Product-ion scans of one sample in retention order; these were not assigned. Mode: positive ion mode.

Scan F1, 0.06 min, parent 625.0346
331.9523;2.8 351.9599;2.3 393.9706;4.9 413.9780;3.4 415.9714;2.9 455.9853;5.3 475.9945;4.5 477.9873;7.5 540.0054;17.8 541.0065;3.6 558.0138;6.3 622.0287;100.0 623.0312;40.0

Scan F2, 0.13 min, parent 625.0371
289.9427;2.6 331.9531;2.5 393.9688;3.9 413.9753;3.0 415.9701;2.6 455.9863;3.5 475.9947;5.8 477.9890;7.1 540.0059;20.0 541.0081;5.1 558.0134;6.5 559.0168;2.0 622.0292;100.0 623.0311;35.7

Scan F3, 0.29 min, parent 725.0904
86.0620;9.3 87.0424;9.8 104.0698;34.6 239.0402;6.4 290.9475;6.4 343.0832;8.3 352.9386;9.6 367.9165;8.4 379.1529;6.2 393.9593;7.1 458.9205;6.6 475.9953;6.9 476.9849;9.8 555.8803;6.2 558.0078;6.6 582.0496;6.4 602.0085;6.7 622.0264;100.0 622.1366;7.1 623.0268;16.5 643.9990;7.4 722.0524;6.7

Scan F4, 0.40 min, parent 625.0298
351.9579;2.4 393.9706;5.7 413.9758;2.7 415.9700;3.2 455.9856;3.5 475.9930;5.2 477.9881;6.8 540.0051;17.9 541.0084;4.5 558.0168;7.8 622.0292;100.0 623.0311;36.9

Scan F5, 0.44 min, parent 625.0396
331.9520;3.0 351.9611;2.8 393.9686;5.3 413.9734;2.6 415.9714;3.0 455.9849;4.6 475.9925;5.2 477.9882;7.5 540.0051;17.8 541.0095;4.7 558.0131;5.7 622.0283;100.0 623.0308;37.4

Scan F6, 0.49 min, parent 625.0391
331.9544;3.9 351.9586;2.3 393.9681;5.6 413.9764;3.8 415.9710;3.1 455.9858;4.1 475.9920;3.7 477.9888;7.5 540.0063;17.9 541.0055;4.3 558.0159;5.0 559.0182;2.8 622.0275;100.0 623.0309;37.5

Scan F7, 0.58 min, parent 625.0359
289.9419;2.4 331.9556;2.5 393.9695;4.1 413.9759;2.9 415.9724;3.2 455.9846;5.5 475.9939;4.1 477.9890;7.3 540.0059;15.6 541.0087;4.4 558.0154;6.9 622.0283;100.0 623.0320;39.6

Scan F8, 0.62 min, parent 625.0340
331.9506;2.7 351.9589;2.8 393.9700;4.6 413.9777;4.0 415.9698;3.0 455.9833;3.4 475.9960;3.7 477.9869;7.4 540.0042;16.8 541.0078;5.1 558.0149;6.2 559.0178;2.1 622.0281;100.0 623.0297;41.2

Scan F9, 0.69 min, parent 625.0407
331.9537;2.3 351.9605;2.2 393.9677;7.2 413.9749;3.3 415.9720;2.7 455.9855;4.1 475.9922;4.0 477.9896;7.8 540.0040;17.0 541.0068;5.3 558.0155;5.8 622.0288;100.0 623.0310;37.6

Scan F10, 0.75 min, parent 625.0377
331.9539;2.5 393.9697;5.4 413.9775;3.4 415.9695;3.3 455.9855;4.2 475.9936;4.2 477.9891;6.8 540.0046;16.8 541.0080;4.2 558.0172;6.2 622.0281;100.0 623.0307;35.0

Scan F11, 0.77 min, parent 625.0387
289.9459;2.2 331.9535;2.5 351.9603;2.2 393.9688;5.7 413.9784;2.9 415.9694;3.3 455.9857;5.4 457.9850;2.0 475.9942;4.7 477.9882;8.7 478.9883;2.2 540.0042;17.3 541.0091;5.1 558.0171;6.7 622.0290;100.0 623.0310;37.0

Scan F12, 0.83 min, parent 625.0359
289.9421;2.2 331.9526;3.0 351.9588;2.1 393.9677;4.9 413.9785;3.1 415.9701;2.5 455.9861;3.5 475.9943;4.3 477.9879;7.6 540.0038;16.7 541.0071;5.2 558.0160;6.1 622.0285;100.0 623.0312;38.7

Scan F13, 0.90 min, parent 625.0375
289.9444;2.1 331.9536;3.2 351.9615;3.2 393.9695;5.1 413.9759;2.9 415.9729;3.7 455.9881;3.8 457.9823;2.1 475.9944;5.7 477.9898;9.1 540.0048;18.1 541.0068;4.4 558.0144;6.7 559.0243;2.1 622.0291;100.0 623.0315;39.0

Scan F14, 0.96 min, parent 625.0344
289.9411;2.2 331.9519;3.1 351.9586;2.4 393.9695;5.8 413.9762;3.8 415.9710;3.4 455.9870;4.7 475.9951;6.0 477.9875;7.3 540.0062;17.9 541.0087;4.3 558.0134;5.2 622.0281;100.0 623.0324;37.1

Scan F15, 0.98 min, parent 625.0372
289.9457;2.3 331.9518;4.0 351.9619;2.7 393.9690;4.7 413.9749;4.8 415.9725;2.9 455.9867;4.4 475.9939;4.5 477.9885;10.7 540.0045;16.1 541.0080;5.3 558.0153;6.9 622.0287;100.0 623.0310;40.7

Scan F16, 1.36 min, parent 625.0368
289.9445;2.0 331.9567;2.0 351.9578;2.8 393.9703;5.7 413.9772;4.3 415.9729;3.8 455.9877;4.0 475.9928;4.4 477.9880;7.7 540.0063;16.6 541.0078;3.3 558.0141;6.4 622.0283;100.0 623.0311;39.3

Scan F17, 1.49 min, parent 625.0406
331.9530;3.6 351.9594;2.6 393.9686;3.8 413.9757;3.4 415.9722;3.7 455.9877;4.3 475.9909;4.4 477.9880;7.7 540.0045;16.9 541.0065;5.9 558.0143;7.8 622.0282;100.0 623.0310;40.3

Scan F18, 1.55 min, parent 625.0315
125.9904;2.2 289.9431;2.9 331.9513;3.7 351.9602;2.9 393.9702;7.0 413.9757;3.7 415.9715;3.5 455.9863;3.9 475.9916;5.8 477.9885;7.7 478.9857;2.4 540.0050;17.5 541.0062;5.0 558.0170;5.8 622.0286;100.0 623.0320;37.7

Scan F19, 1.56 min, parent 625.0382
289.9420;2.5 331.9552;3.2 351.9592;2.4 393.9698;4.9 413.9771;3.8 415.9732;3.4 455.9870;3.7 475.9918;4.2 477.9882;8.0 540.0061;14.5 541.0057;5.2 558.0154;6.1 622.0279;100.0 623.0314;37.1

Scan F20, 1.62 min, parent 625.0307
125.9900;2.0 329.9611;2.1 331.9546;4.2 351.9614;2.1 393.9713;5.4 413.9761;3.1 415.9713;3.2 455.9886;3.4 475.9947;4.0 477.9886;7.5 478.9906;2.8 540.0053;18.1 541.0055;5.7 558.0142;6.3 622.0284;100.0 623.0315;38.0

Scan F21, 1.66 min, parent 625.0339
274.9309;2.2 289.9424;2.8 331.9545;2.9 351.9616;2.1 393.9703;5.1 413.9748;3.5 415.9747;2.8 455.9872;4.7 475.9912;5.8 477.9875;8.5 478.9919;2.4 540.0064;19.0 541.0065;3.8 558.0156;6.8 622.0283;100.0 623.0309;39.2

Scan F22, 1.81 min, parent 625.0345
125.9902;2.2 289.9431;3.1 331.9545;2.8 351.9586;2.2 393.9675;5.9 413.9750;3.6 415.9697;3.2 455.9880;4.5 475.9935;5.5 477.9886;9.1 478.9884;2.2 540.0065;19.8 541.0060;4.9 558.0151;5.5 622.0285;100.0 623.0310;43.2

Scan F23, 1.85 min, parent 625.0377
289.9436;2.4 331.9551;2.6 351.9590;2.0 393.9726;4.0 413.9785;3.1 415.9728;2.9 455.9860;4.1 475.9952;4.5 477.9879;7.6 540.0070;15.6 541.0100;4.0 558.0167;6.5 622.0286;100.0 623.0312;40.8

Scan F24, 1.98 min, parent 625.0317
331.9517;2.8 351.9584;2.7 393.9681;5.7 413.9771;3.6 415.9733;2.7 455.9885;3.3 475.9921;5.3 477.9883;6.7 540.0059;14.5 541.0069;6.5 558.0142;5.9 559.0161;2.6 622.0280;100.0 623.0310;39.6

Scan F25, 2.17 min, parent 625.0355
247.9334;2.2 269.9376;2.4 331.9536;3.9 351.9586;3.5 393.9712;5.2 413.9753;2.2 415.9720;3.4 455.9863;4.4 475.9953;5.0 477.9892;7.0 478.9908;2.7 540.0070;18.2 541.0080;5.9 558.0150;7.6 622.0284;100.0 623.0312;40.1

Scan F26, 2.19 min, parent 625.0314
331.9537;3.7 393.9748;4.5 413.9770;3.8 415.9738;3.1 455.9862;3.9 475.9933;4.9 477.9889;8.4 540.0042;17.7 541.0073;4.1 558.0160;6.2 559.0178;2.1 622.0286;100.0 623.0294;34.9

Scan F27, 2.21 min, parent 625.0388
291.9347;2.1 331.9558;2.5 351.9563;3.0 393.9694;4.6 413.9778;2.5 415.9739;2.4 455.9872;4.5 475.9915;3.5 477.9902;7.5 540.0049;15.1 541.0071;4.8 558.0176;6.5 622.0278;100.0 623.0314;40.9

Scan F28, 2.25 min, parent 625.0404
269.9351;2.2 289.9422;2.8 331.9526;3.4 351.9583;3.2 393.9716;4.4 413.9768;3.8 415.9726;3.2 455.9881;4.0 475.9927;5.4 477.9896;6.6 478.9845;2.6 540.0051;16.3 541.0079;6.3 558.0169;8.3 622.0284;100.0 623.0305;40.3

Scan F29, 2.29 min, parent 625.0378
290.9232;2.1 331.9543;2.7 351.9556;4.2 373.9613;2.1 393.9689;4.6 413.9766;2.7 415.9716;3.7 455.9873;4.9 475.9932;5.6 477.9873;8.4 540.0062;18.6 541.0073;4.1 558.0153;7.0 622.0281;100.0 623.0310;44.6

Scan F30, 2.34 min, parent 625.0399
289.9408;2.9 331.9554;2.5 351.9607;2.2 393.9668;3.6 413.9753;3.6 415.9728;3.3 455.9887;3.8 475.9906;5.8 477.9896;6.2 540.0067;16.8 541.0070;4.6 558.0151;6.7 559.0149;2.2 622.0289;100.0 623.0319;39.8

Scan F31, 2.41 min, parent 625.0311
331.9527;3.4 351.9601;2.0 393.9701;4.7 413.9771;3.0 415.9699;3.0 455.9866;4.4 475.9932;4.6 477.9888;6.7 478.9951;2.4 540.0075;17.0 541.0081;4.4 558.0161;5.3 622.0292;100.0 623.0311;39.8

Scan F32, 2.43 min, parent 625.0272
289.9435;2.9 331.9543;2.5 351.9564;3.1 393.9703;4.9 413.9747;3.1 415.9694;3.5 455.9896;3.7 475.9945;5.5 477.9884;7.9 540.0039;19.3 541.0073;4.8 558.0148;5.5 559.0234;2.6 622.0292;100.0 623.0298;35.8

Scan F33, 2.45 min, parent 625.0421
289.9413;2.6 331.9524;4.3 351.9603;2.9 393.9717;6.7 413.9759;3.8 415.9710;3.5 455.9861;4.5 475.9932;4.7 477.9877;7.0 478.9902;2.2 540.0065;19.1 541.0074;6.1 558.0195;5.5 559.0198;2.1 622.0286;100.0 623.0305;39.1

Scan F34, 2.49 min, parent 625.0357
289.9433;2.2 331.9525;3.0 393.9698;4.9 413.9765;3.1 415.9697;3.8 455.9870;3.7 475.9927;5.5 477.9890;9.0 478.9877;2.1 540.0049;16.7 541.0056;5.3 558.0147;7.3 622.0280;100.0 623.0316;40.6

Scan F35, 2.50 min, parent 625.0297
289.9435;2.2 331.9528;3.9 333.9471;2.2 351.9587;2.6 393.9718;5.7 413.9755;4.0 415.9741;3.5 455.9899;5.1 475.9936;4.8 477.9891;8.2 540.0046;17.8 541.0085;3.9 558.0139;5.3 559.0186;2.2 622.0289;100.0 623.0328;37.4

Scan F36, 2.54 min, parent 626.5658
168.0002;5.4 186.9669;5.1 270.9751;5.8 289.9466;6.8 290.9342;5.5 324.0239;4.9 394.9644;5.0 416.9975;5.8 456.1943;7.9 456.9781;6.0 477.0020;8.9 477.9916;5.2 478.9771;5.3 541.0117;13.5 542.0094;17.1 560.0146;6.3 622.0206;10.5 622.0967;5.8 623.0303;100.0 623.1567;7.5 624.0322;79.8 625.0393;7.5

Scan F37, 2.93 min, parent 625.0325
289.9449;2.9 290.9304;2.2 331.9539;2.8 351.9597;2.5 353.9537;2.3 393.9721;5.8 413.9737;3.6 415.9680;3.7 455.9856;4.7 456.9930;2.2 475.9936;5.6 477.9894;9.9 478.9905;2.2 540.0048;20.0 541.0074;7.2 558.0155;8.0 559.0146;2.7 622.0290;100.0 623.0304;45.8

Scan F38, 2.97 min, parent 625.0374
287.9489;2.2 331.9526;2.4 351.9590;2.4 393.9691;5.0 413.9783;4.0 415.9703;3.0 455.9876;4.0 475.9919;4.6 477.9874;8.0 540.0069;22.5 541.0067;4.7 558.0145;7.1 559.0187;2.1 622.0287;100.0 623.0312;38.2

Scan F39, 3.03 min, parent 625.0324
269.9389;2.4 289.9419;2.1 331.9532;3.2 351.9597;2.8 393.9709;5.2 413.9771;3.3 415.9722;4.1 455.9873;3.2 475.9937;5.1 477.9866;7.8 478.9821;2.0 540.0066;15.6 541.0073;6.8 558.0142;6.2 622.0280;100.0 623.0304;40.6

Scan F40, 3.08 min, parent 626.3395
309.9560;3.8 333.9656;3.4 351.0358;4.2 351.9585;3.2 352.9664;3.3 353.9539;3.8 374.9716;3.3 393.9692;4.8 394.9765;5.5 413.9760;3.4 414.9829;4.7 415.9924;4.2 455.9828;4.0 456.9944;4.1 477.9951;7.2 478.9905;5.6 540.0066;8.4 541.0087;14.8 559.0187;5.2 622.0284;6.6 623.0286;100.0 624.0333;44.1

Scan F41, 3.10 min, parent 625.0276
289.9434;3.4 331.9546;2.1 353.9543;2.2 393.9708;4.1 413.9785;3.3 415.9729;2.4 455.9846;4.2 475.9922;5.1 477.9883;7.8 478.9950;2.6 540.0059;15.6 541.0052;4.5 558.0170;5.8 622.0286;100.0 623.0292;37.8

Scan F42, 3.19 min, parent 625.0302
289.9429;2.3 331.9516;3.0 351.9600;2.3 393.9687;5.2 413.9744;3.4 415.9727;3.8 455.9880;4.8 475.9909;5.7 477.9892;9.5 478.9879;2.8 540.0062;16.8 541.0085;4.8 558.0164;5.8 622.0283;100.0 623.0313;42.9

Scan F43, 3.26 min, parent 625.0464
269.9349;2.3 289.9416;2.7 331.9547;3.3 351.9586;4.0 393.9706;4.8 413.9758;2.4 415.9726;3.4 455.9861;4.6 475.9915;4.7 477.9892;7.3 478.9911;3.0 540.0073;17.1 541.0097;5.5 558.0131;6.1 559.0175;2.4 622.0284;100.0 623.0306;41.6

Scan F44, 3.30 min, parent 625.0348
289.9403;2.1 331.9541;3.1 393.9695;4.4 413.9778;3.6 415.9702;2.6 455.9875;4.0 475.9919;4.5 477.9900;6.6 540.0056;17.1 541.0099;6.2 558.0164;6.8 622.0278;100.0 623.0317;45.9

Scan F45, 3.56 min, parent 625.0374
289.9423;2.2 331.9535;4.7 393.9687;4.4 413.9791;2.6 415.9718;3.2 455.9891;3.3 475.9936;3.1 477.9894;5.6 540.0066;18.4 541.0091;5.4 558.0163;6.5 622.0282;100.0 623.0312;38.6

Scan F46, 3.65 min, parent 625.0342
289.9422;2.9 331.9527;3.5 351.9635;2.7 393.9674;7.3 413.9773;4.2 415.9710;3.1 455.9881;4.5 457.9816;2.3 475.9905;6.1 477.9896;9.7 478.9872;2.6 540.0063;20.2 541.0084;4.5 558.0179;6.8 622.0287;100.0 623.0315;37.8

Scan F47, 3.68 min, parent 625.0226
289.9438;2.1 331.9555;3.2 351.9543;3.3 393.9707;8.3 413.9768;2.7 415.9713;2.8 455.9881;4.2 475.9926;4.6 477.9879;6.7 540.0058;18.2 541.0123;5.7 558.0190;7.0 622.0295;100.0 623.0317;43.8

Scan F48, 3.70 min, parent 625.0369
289.9459;2.5 291.9415;2.0 331.9529;4.4 351.9637;2.4 393.9715;4.5 413.9776;3.9 415.9716;3.4 455.9871;4.8 475.9935;5.3 477.9894;8.2 540.0054;18.7 541.0062;4.5 558.0161;7.4 559.0187;2.2 622.0289;100.0 623.0328;42.4

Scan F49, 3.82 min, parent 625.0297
269.9402;2.1 331.9536;2.2 393.9705;4.9 413.9763;2.6 415.9730;3.0 455.9886;4.2 475.9941;6.2 477.9885;7.9 540.0052;17.5 541.0059;5.5 558.0135;5.8 559.0196;2.1 622.0294;100.0 623.0312;40.3

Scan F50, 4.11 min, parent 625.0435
331.9521;2.7 351.9585;2.2 393.9715;3.7 413.9783;2.9 415.9721;3.2 455.9889;4.8 475.9909;6.2 477.9912;7.4 540.0062;17.3 541.0079;4.9 558.0165;5.3 622.0293;100.0 623.0308;40.7

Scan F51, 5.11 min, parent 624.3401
331.9512;3.0 393.9710;4.5 413.9771;2.9 415.9732;2.2 455.9878;4.1 475.9950;3.6 477.9868;5.8 540.0065;18.0 541.0121;3.3 558.0154;4.4 622.0279;100.0

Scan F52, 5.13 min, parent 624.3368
331.9542;3.2 393.9702;3.9 413.9769;2.5 415.9733;2.1 455.9854;5.0 475.9918;4.5 477.9894;5.8 540.0045;17.8 541.0109;2.8 558.0160;6.5 622.0292;100.0

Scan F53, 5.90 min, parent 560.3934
89.0594;11.8 98.0578;10.0 120.0789;7.9 129.0971;10.0 129.1129;7.9 136.0797;7.0 164.0739;10.2 165.9923;6.6 177.0637;8.5 199.1097;8.1 231.1564;7.3 267.9966;6.8 278.9987;7.5 279.1448;7.0 315.9111;8.1 353.1851;8.6 354.9174;7.3 378.8161;7.0 440.1945;9.0 503.2311;8.3 549.9844;8.6 560.3964;100.0

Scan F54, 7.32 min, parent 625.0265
289.9457;3.3 331.9525;3.9 351.9624;2.4 393.9708;6.5 413.9761;3.6 415.9743;4.3 455.9870;5.6 475.9897;4.3 477.9879;6.8 540.0049;15.7 541.0091;6.0 558.0156;5.8 622.0287;100.0 623.0311;37.2

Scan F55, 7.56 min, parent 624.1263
393.9697;5.8 413.9774;3.0 455.9871;3.0 475.9949;3.9 477.9884;6.8 540.0052;16.7 541.0073;3.0 558.0160;6.2 622.0289;100.0

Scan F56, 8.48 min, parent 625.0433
245.9359;2.3 289.9429;3.4 329.9524;2.3 333.9479;2.2 351.9588;3.1 373.9689;2.8 393.9692;5.6 413.9767;2.6 415.9709;4.5 455.9862;5.2 475.9933;4.0 477.9868;8.5 540.0036;20.0 541.0085;7.3 558.0152;4.3 622.0283;100.0 623.0324;48.9

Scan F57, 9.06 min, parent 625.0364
269.9424;2.2 274.9291;2.9 289.9393;3.9 331.9501;3.2 351.9625;3.0 353.9653;2.1 393.9684;4.3 413.9787;2.6 415.9721;5.6 455.9920;6.1 457.9801;2.7 475.9949;5.7 476.9941;2.2 477.9887;7.1 478.9921;2.3 540.0060;19.9 541.0075;6.9 558.0165;4.1 622.0290;100.0 623.0327;44.4

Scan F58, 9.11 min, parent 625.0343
245.9367;2.4 289.9431;2.9 331.9590;3.9 351.9610;2.2 393.9706;4.8 395.9644;2.1 413.9757;2.8 455.9875;3.6 475.9923;3.0 477.9845;7.0 478.9837;2.3 540.0044;17.4 541.0057;4.4 558.0193;6.8 622.0281;100.0 623.0306;33.4

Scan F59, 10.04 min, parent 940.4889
97.0348;13.9 115.0482;10.7 144.0667;15.0 162.0762;19.2 261.0433;13.4 262.9980;12.1 280.2621;11.0 289.1161;12.1 298.2761;13.4 306.1320;21.7 324.1328;15.4 325.1190;11.4 486.1804;16.8 598.1371;15.0 664.6275;100.0 664.7849;11.4 665.6246;54.3 666.6274;13.2 725.1667;12.3 760.1846;17.0 922.2469;12.1 922.4869;12.1

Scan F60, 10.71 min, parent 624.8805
331.9558;2.0 393.9719;2.7 413.9773;2.7 455.9864;2.9 475.9964;4.5 477.9907;5.0 540.0051;13.7 541.0038;3.2 558.0125;6.2 622.0291;100.0 623.0313;24.1

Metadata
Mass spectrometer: maXis Impact
Study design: Metabolites of potato tubers were profiled by C18 LC-MS/MS in positive mode. Six potato types with white, red or purple flesh were compared after six processing methods (raw, baked, fried, chipped, microwaved, steamed), with three replicates each.
Sample: run type: blank; method: C18 reversed-phase, positive polarity, maXis Impact
Data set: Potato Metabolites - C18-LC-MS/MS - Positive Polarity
